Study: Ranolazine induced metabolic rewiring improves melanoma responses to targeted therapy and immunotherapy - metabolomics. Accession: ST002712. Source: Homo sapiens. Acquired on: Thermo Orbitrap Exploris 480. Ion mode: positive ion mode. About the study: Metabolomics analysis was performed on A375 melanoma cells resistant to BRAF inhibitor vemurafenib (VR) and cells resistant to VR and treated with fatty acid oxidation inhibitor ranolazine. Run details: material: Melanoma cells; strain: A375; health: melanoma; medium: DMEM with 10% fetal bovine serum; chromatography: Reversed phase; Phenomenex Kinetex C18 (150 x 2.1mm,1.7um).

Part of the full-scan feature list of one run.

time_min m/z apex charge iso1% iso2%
2.17 421.766 4.5e4 - - -
2.17 753.525 3.9e4 - - -
2.17 197.103 8.2e4 - - -
2.18 113.107 2.9e5 - - -
2.18 172.170 2.3e5 - - -
2.18 150.103 1.2e5 - - -
2.18 140.118 1.2e5 - - -
2.18 181.145 8.7e4 - - -
2.18 119.082 7.1e4 - - -
2.18 329.772 6.0e4 - - -
2.18 142.134 5.3e4 - - -
2.18 174.090 4.6e4 - - -
2.18 720.583 4.5e4 - - -
2.18 117.102 4.2e4 - - -
2.18 258.279 2.8e5 - - -
2.18 302.305 2.1e5 - - -
2.18 758.568 1.1e5 - - -
2.18 542.427 1.1e5 - - -
2.18 604.289 8.5e4 - - -
2.18 155.993 6.6e4 - - -
2.18 704.558 6.5e4 - - -
2.18 398.327 6.3e4 - - -
2.18 440.358 5.6e4 - - -
2.18 700.528 4.9e4 - - -
2.18 154.967 4.6e4 - - -
2.18 831.574 4.4e4 - - -
2.19 494.073 2.7e5 - - -
2.19 227.410 1.7e5 - - -
2.19 313.530 1.7e5 - - -
2.19 72.044 1.2e5 - - -
2.19 314.528 7.9e4 - - -
2.19 122.521 7.6e4 - - -
2.19 373.295 7.3e4 - - -
2.19 201.185 7.0e4 - - -
2.19 129.122 6.2e4 - - -
2.19 531.106 6.2e4 - - -
2.19 362.226 5.5e4 - - -
2.19 130.134 5.2e4 - - -
2.19 586.453 5.0e4 - - -
2.19 67.042 3.8e4 - - -
2.19 413.287 1.0e5 - - -
2.19 190.109 6.3e4 - - -
2.19 536.165 4.7e4 - - -
2.20 179.107 5.8e5 1 11 7
2.20 122.071 3.5e5 - - -
2.20 85.040 1.3e5 - - -
2.20 96.056 1.2e5 - - -
2.20 200.093 7.7e4 - - -
2.20 120.056 7.5e4 - - -
2.20 385.725 6.5e4 - - -
2.20 165.077 6.1e4 - - -
2.20 154.097 6.0e4 - - -
2.20 726.543 5.3e4 - - -
2.20 407.258 3.7e4 - - -
2.20 99.055 7.6e5 - - -
2.20 584.322 2.1e5 1 40 -
2.20 498.400 1.2e5 - - -
2.20 125.071 1.2e5 - - -
2.20 137.133 7.9e4 - - -
2.20 410.348 6.9e4 - - -
2.20 454.374 8.6e4 - - -
2.20 157.097 5.2e4 - - -
2.20 762.545 4.1e4 - - -
2.21 256.227 3.0e5 - - -
2.21 496.385 5.0e4 - - -
2.21 528.308 4.2e4 - - -
2.21 349.295 4.2e4 - - -
2.21 329.269 3.2e5 1 19 -
2.21 480.202 2.2e5 - - -
2.21 212.201 1.0e5 - - -
2.21 528.272 9.4e4 - - -
2.21 347.279 6.4e4 - - -
2.21 351.283 6.1e4 - - -
2.21 406.758 5.6e4 - - -
2.21 463.175 4.9e4 - - -
2.21 311.258 4.5e4 - - -
2.22 369.261 6.1e4 - - -
2.22 353.230 5.4e4 - - -
2.22 588.432 4.5e4 - - -
2.22 452.358 4.3e4 - - -
2.22 191.143 2.7e5 - - -
2.22 367.332 8.0e4 - - -
2.22 772.078 6.2e4 - - -
2.22 540.411 4.9e4 - - -
2.22 162.076 4.2e4 - - -
2.23 172.956 1.5e5 - - -
2.23 500.379 5.9e4 - - -
2.23 183.080 1.0e5 - - -
2.23 235.133 7.3e4 - - -
2.24 371.327 2.0e5 1 27 -
2.24 337.105 5.8e4 - - -
2.24 412.327 5.5e4 - - -
2.24 788.548 5.2e4 - - -
2.24 88.112 3.9e4 - - -
2.24 97.076 5.3e5 - - -
2.24 170.096 4.1e5 1 14 -
2.24 327.253 2.7e5 1 26 -
2.24 101.035 2.3e5 - - -
2.24 307.188 2.3e5 1 16 -
2.24 285.206 9.4e4 - - -
